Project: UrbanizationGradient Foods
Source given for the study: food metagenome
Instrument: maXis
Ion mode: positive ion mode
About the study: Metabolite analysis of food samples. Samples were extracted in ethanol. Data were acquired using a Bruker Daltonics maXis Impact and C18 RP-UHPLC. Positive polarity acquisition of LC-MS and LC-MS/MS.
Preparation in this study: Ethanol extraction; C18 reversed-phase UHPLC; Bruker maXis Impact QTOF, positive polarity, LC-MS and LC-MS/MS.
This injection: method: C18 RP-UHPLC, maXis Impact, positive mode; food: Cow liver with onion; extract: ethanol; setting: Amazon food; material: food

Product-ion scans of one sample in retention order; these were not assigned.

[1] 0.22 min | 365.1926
strong (>30%): 185.042 203.053 273.145 363.177
medium (5-30%): 104.108 186.074 204.057 221.019 280.092
weak (<5%): 296.065

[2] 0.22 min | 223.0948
strong (>30%): 104.108
medium (5-30%): 74.063 105.108 140.069 188.090 206.103
weak (<5%): 86.059 96.920 104.990 130.004

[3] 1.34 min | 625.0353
strong (>30%): 622.029
medium (5-30%): 540.006 623.032
weak (<5%): 477.989 558.016

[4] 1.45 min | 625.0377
strong (>30%): 622.028
medium (5-30%): 540.006 623.031
weak (<5%): 477.990 558.016

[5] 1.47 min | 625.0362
strong (>30%): 622.029
medium (5-30%): 540.006 623.032
weak (<5%): 477.990 558.016

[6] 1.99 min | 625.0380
strong (>30%): 622.029
medium (5-30%): 540.006 623.031
weak (<5%): 477.990 558.017

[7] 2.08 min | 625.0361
strong (>30%): 622.029
medium (5-30%): 540.006 623.031
weak (<5%): 393.971 477.989 558.016

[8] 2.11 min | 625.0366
strong (>30%): 622.029
medium (5-30%): 540.005 623.031
weak (<5%): 477.989 558.016

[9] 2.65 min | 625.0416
strong (>30%): 622.029
medium (5-30%): 540.007 623.032
weak (<5%): 477.989 558.017

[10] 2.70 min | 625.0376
strong (>30%): 622.029
medium (5-30%): 540.007 623.031
weak (<5%): 477.990 558.017

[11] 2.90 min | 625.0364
strong (>30%): 622.029
medium (5-30%): 540.006 623.031
weak (<5%): 477.990 558.016

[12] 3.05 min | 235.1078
strong (>30%): 160.063 161.071 173.071 184.062 197.072 199.088 217.097
medium (5-30%): 185.069 187.089 198.078

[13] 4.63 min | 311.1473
strong (>30%): 263.082
medium (5-30%): 121.061 123.080 167.994 206.082 207.091 235.087 264.085 281.091
weak (<5%): 232.061

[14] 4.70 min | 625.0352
strong (>30%): 622.029
medium (5-30%): 540.006 623.032
weak (<5%): 477.989 558.016

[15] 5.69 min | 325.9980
strong (>30%): 166.986 167.994 198.958 199.965
medium (5-30%): 128.045 131.015 165.978 168.998 169.990 200.963

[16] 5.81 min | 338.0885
strong (>30%): 167.994
medium (5-30%): 107.085 123.042 166.986 168.994 169.991 181.082 263.081 320.077 338.091

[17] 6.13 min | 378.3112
strong (>30%): 305.296 332.305 378.312
medium (5-30%): 95.060 123.080 147.116 157.017 306.300 333.305 334.319

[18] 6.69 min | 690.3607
strong (>30%): 387.291
medium (5-30%): 188.092 220.038 385.273 388.294
weak (<5%): 268.060 286.070 304.079 389.293 604.302

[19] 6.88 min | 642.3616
strong (>30%): 339.290
medium (5-30%): 104.107 188.093 209.081 220.038 268.059 304.078 340.295
weak (<5%): 221.041 286.069

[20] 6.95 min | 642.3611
strong (>30%): 188.092 339.290 558.318
medium (5-30%): 140.070 152.071 220.037 294.076 340.293 540.309 559.323

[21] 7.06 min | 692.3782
strong (>30%): 188.091 389.306 590.327 608.331
medium (5-30%): 122.059 152.073 170.081 206.103 390.310 609.340

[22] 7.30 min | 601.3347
strong (>30%): 184.073 341.306
medium (5-30%): 209.077 342.309
weak (<5%): 137.058 185.078 267.268 285.278 341.157 343.314

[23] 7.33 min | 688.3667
strong (>30%): 166.050 196.062 214.071 341.306
medium (5-30%): 123.043 197.080 232.082 342.309 568.292 604.332

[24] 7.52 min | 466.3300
strong (>30%): 182.058 341.306
medium (5-30%): 126.033 164.047 165.032 183.061 342.307 448.315 463.304
weak (<5%): 136.999

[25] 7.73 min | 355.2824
strong (>30%): 355.283
medium (5-30%): 123.080 125.094 169.086 209.072 223.094 249.110
weak (<5%): 81.072 149.138 161.094

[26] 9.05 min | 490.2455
strong (>30%): 167.993
medium (5-30%): 168.996 169.989
weak (<5%): 107.086 121.104 123.043 133.102 135.116 209.078 472.235

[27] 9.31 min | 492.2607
strong (>30%): 167.994
medium (5-30%): 168.997 169.990 474.253

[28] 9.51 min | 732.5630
strong (>30%): 184.074 552.499 570.508
medium (5-30%): 262.254 280.264 298.275 354.337 534.488 553.504 571.511

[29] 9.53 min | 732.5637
strong (>30%): 184.074 552.500
medium (5-30%): 262.254 280.264 298.276 354.337 376.319 534.489 553.500 570.508

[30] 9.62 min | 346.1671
strong (>30%): 167.994
medium (5-30%): 81.070 95.086 109.101 123.117 137.133 168.997 169.990 208.025 346.166
